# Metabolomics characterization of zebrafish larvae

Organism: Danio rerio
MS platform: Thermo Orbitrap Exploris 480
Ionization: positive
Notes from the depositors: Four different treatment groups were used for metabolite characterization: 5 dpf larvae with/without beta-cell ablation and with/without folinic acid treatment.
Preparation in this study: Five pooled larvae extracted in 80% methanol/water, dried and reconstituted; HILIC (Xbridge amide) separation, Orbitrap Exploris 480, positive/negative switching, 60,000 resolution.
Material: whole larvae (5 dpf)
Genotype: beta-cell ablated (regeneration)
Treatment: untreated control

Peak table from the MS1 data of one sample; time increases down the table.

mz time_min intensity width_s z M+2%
866.570 4.27 2.8e5 30 1 -
407.118 4.27 1.5e5 24 - -
785.553 4.27 9.9e4 26 1 -
858.504 4.27 9.2e4 18 - -
92.948 4.28 1.9e5 23 - -
261.127 4.28 1.5e5 52 - -
340.103 4.28 1.1e5 4 - -
93.059 4.28 9.1e4 8 - -
97.620 4.29 5.8e5 26 - -
97.731 4.29 3.1e5 26 - -
224.057 4.29 2.5e5 48 - -
676.547 4.29 2.1e5 21 - -
202.180 4.29 2.0e5 30 1 -
177.048 4.29 1.5e5 29 - -
97.618 4.29 1.3e5 20 - -
738.448 4.29 8.2e4 14 - -
89.396 4.31 1.3e5 4 - -
675.544 4.34 4.6e5 31 - -
225.049 4.34 1.1e5 48 - -
791.538 4.34 8.6e4 12 - -
878.657 4.37 8.7e4 12 - -
82.053 4.38 4.7e5 17 - -
262.130 4.38 1.3e5 18 - -
236.090 4.40 4.5e5 26 - -
296.116 4.40 3.2e5 29 - -
750.542 4.40 1.8e5 34 1 -
277.105 4.40 1.3e5 21 - -
236.103 4.40 1.1e5 22 - -
86.505 4.40 7.9e4 7 - -
85.076 4.41 3.6e5 3 - -
190.180 4.43 6.6e5 23 - -
531.170 4.43 6.4e5 18 - -
768.551 4.43 2.0e5 65 1 -
118.061 4.43 9.6e4 14 - -
762.544 4.44 4.8e5 30 1 -
180.088 4.44 4.6e5 23 - -
613.173 4.44 3.7e5 28 1 -
89.396 4.44 2.1e5 8 - -
195.071 4.44 1.8e5 16 - -
278.108 4.44 1.7e5 27 - -
193.059 4.44 1.3e5 24 - -
328.089 4.44 9.8e4 10 - -
207.075 4.44 7.8e4 18 - -
254.088 4.45 5.5e5 27 - -
258.060 4.45 3.8e5 28 - -
532.173 4.46 1.5e5 18 - -
74.025 4.46 1.1e5 15 - -
85.076 4.47 3.0e5 3 - -
370.099 4.47 1.1e5 24 1 -
210.062 4.49 1.4e5 25 - -
89.396 4.50 2.3e5 3 - -
124.039 4.50 1.1e5 7 - -
252.087 4.50 9.5e4 14 - -
93.059 4.50 8.2e4 3 - -
479.345 4.51 8.1e4 16 - -
345.075 4.52 1.1e5 29 - -
846.565 4.52 1.1e5 18 1 -
293.077 4.52 8.2e4 11 - -
225.087 4.52 8.1e4 22 - -
86.729 4.52 7.9e4 12 - -
690.513 4.52 7.7e4 47 - -
174.149 4.55 1.0e5 15 - -
327.141 4.57 3.0e5 33 - -
89.507 4.57 1.4e5 14 - -
728.523 4.57 1.1e5 39 - -
94.953 4.57 7.9e4 7 - -
82.053 4.59 4.1e5 39 - -
296.070 4.59 1.1e5 10 - -
788.560 4.60 1.2e5 29 - -
134.081 4.60 1.0e5 18 - -
812.520 4.61 3.9e5 63 1 -
236.058 4.61 1.5e5 12 - -
92.286 4.61 1.3e5 9 - -
86.505 4.62 8.3e4 18 - -
634.481 4.62 7.8e4 24 - -
762.506 4.63 3.0e5 35 - -
341.157 4.63 2.8e5 36 - -
209.086 4.63 1.4e5 20 - -
296.127 4.63 1.1e5 6 - -
92.398 4.63 7.8e4 12 - -
713.560 4.64 7.1e5 25 - -
224.078 4.64 6.0e5 23 1 -
191.048 4.64 3.0e5 20 - -
334.055 4.64 2.5e5 35 - -
198.059 4.64 2.5e5 16 - -
116.071 4.64 8.9e4 27 - -
715.566 4.64 8.6e4 17 - -
236.128 4.67 1.1e5 33 - -
701.560 4.67 9.7e4 33 1 -
608.465 4.67 8.6e4 24 - -
365.128 4.67 8.0e4 39 - -
101.071 4.68 3.2e5 3 - -
99.055 4.68 1.7e5 4 - -
83.060 4.68 1.3e5 4 - -
74.060 4.68 1.0e5 3 - -
714.563 4.69 3.1e5 20 - -
92.398 4.69 9.2e4 3 - -
92.286 4.70 2.1e5 5 - -
314.129 4.70 9.7e4 27 - -
253.093 4.70 8.4e4 21 - -
817.557 4.71 1.8e5 29 - -
89.507 4.71 1.4e5 13 - -
274.274 4.71 1.4e5 15 - -
738.544 4.71 9.9e4 10 - -
735.580 4.71 9.5e4 12 - -
86.840 4.71 7.8e4 11 - -
690.563 4.72 2.0e5 26 - -
86.729 4.72 1.8e5 16 - -
763.509 4.72 1.5e5 36 - -
211.095 4.75 1.5e5 24 - -
265.075 4.75 7.8e4 31 - -
274.176 4.76 1.4e5 20 - -
86.840 4.76 8.9e4 5 - -
92.398 4.78 1.3e5 6 - -
352.116 4.79 1.4e5 25 - -
689.560 4.81 4.7e5 26 - -
816.553 4.81 3.4e5 30 - -
89.396 4.81 3.2e5 31 - -
156.102 4.81 2.8e5 17 - -
678.507 4.81 1.5e5 27 - -
89.507 4.81 1.4e5 4 - -
322.097 4.81 8.8e4 26 - -
236.058 4.81 8.4e4 6 - -
97.844 4.81 7.8e4 31 - -
776.559 4.83 7.8e5 31 1 -
351.112 4.83 7.1e5 39 - -
174.112 4.83 3.2e5 18 - -
143.081 4.83 2.3e5 21 - -
202.107 4.83 2.2e5 26 - -
734.577 4.83 2.0e5 29 - -
89.620 4.83 1.9e5 9 - -
496.305 4.83 1.4e5 26 - -
265.155 4.86 2.9e5 18 1 -
240.109 4.86 1.3e5 27 - -
804.517 4.88 1.4e5 5 - -
310.274 4.90 4.1e5 14 - -
334.125 4.90 2.7e5 31 - -
178.107 4.90 1.6e5 21 - -
719.585 4.90 1.1e5 16 - -
292.264 4.90 9.9e4 14 - -
280.104 4.92 7.6e5 28 1 -
161.092 4.92 1.8e5 18 - -
89.507 4.92 1.2e5 7 - -
755.541 4.93 5.2e5 39 - -
567.431 4.93 1.5e5 45 1 -
86.840 4.93 1.2e5 5 - -
679.511 4.93 8.3e4 27 - -
235.119 4.94 1.8e5 19 - -
311.278 4.94 9.0e4 13 - -
474.291 4.95 9.5e4 16 2 -
326.075 4.96 5.0e5 31 - -
723.593 4.96 2.6e5 23 - -
295.165 4.96 2.6e5 19 - -
78.176 4.96 9.0e4 3 - -
540.832 4.97 1.6e5 20 - -
89.731 5.00 1.4e5 13 - -
89.507 5.00 8.5e4 12 - -
789.526 5.01 6.5e5 32 - -
326.146 5.01 1.4e5 27 - -
92.284 5.01 1.1e5 27 - -
496.806 5.01 8.4e4 13 - -
304.102 5.02 3.3e5 26 - -
718.583 5.02 1.8e5 29 - -
298.096 5.02 1.5e5 35 - -
78.176 5.02 1.0e5 3 - -
239.248 5.02 9.5e4 14 - -
286.201 5.02 8.4e4 59 - -
166.072 5.03 2.6e5 21 - -
282.191 5.03 8.3e4 12 - -
92.286 5.04 4.9e5 28 - -
566.428 5.04 4.3e5 48 - -
124.087 5.04 3.1e5 3 - -
92.398 5.04 2.6e5 31 - -
340.173 5.05 3.1e5 24 - -
259.220 5.05 2.0e5 17 - -
742.539 5.06 1.2e5 43 - -
830.673 5.08 8.0e4 12 - -
704.523 5.09 3.1e5 37 1 -
101.071 5.09 2.7e5 3 - -
83.060 5.09 2.6e5 3 - -
99.055 5.09 2.0e5 3 - -
872.580 5.11 2.0e5 34 1 -
540.331 5.12 2.7e5 30 - -
563.346 5.12 7.8e4 35 - -
282.279 5.13 1.9e5 16 - -
145.067 5.13 1.1e5 15 - -
300.290 5.14 2.9e5 16 - -
145.060 5.14 2.4e5 18 - -
137.038 5.14 2.1e5 5 - -
584.357 5.15 3.5e5 27 2 -
864.554 5.15 8.2e4 26 - -
518.819 5.17 1.1e5 28 - -
299.096 5.17 9.8e4 25 - -
562.343 5.18 3.1e5 33 2 -
719.573 5.18 9.2e4 16 - -
168.088 5.18 8.5e4 19 - -
170.129 5.18 8.4e4 71 - -
137.040 5.19 2.2e5 6 - -
272.101 5.19 2.0e5 16 - -
182.104 5.19 1.6e5 17 - -
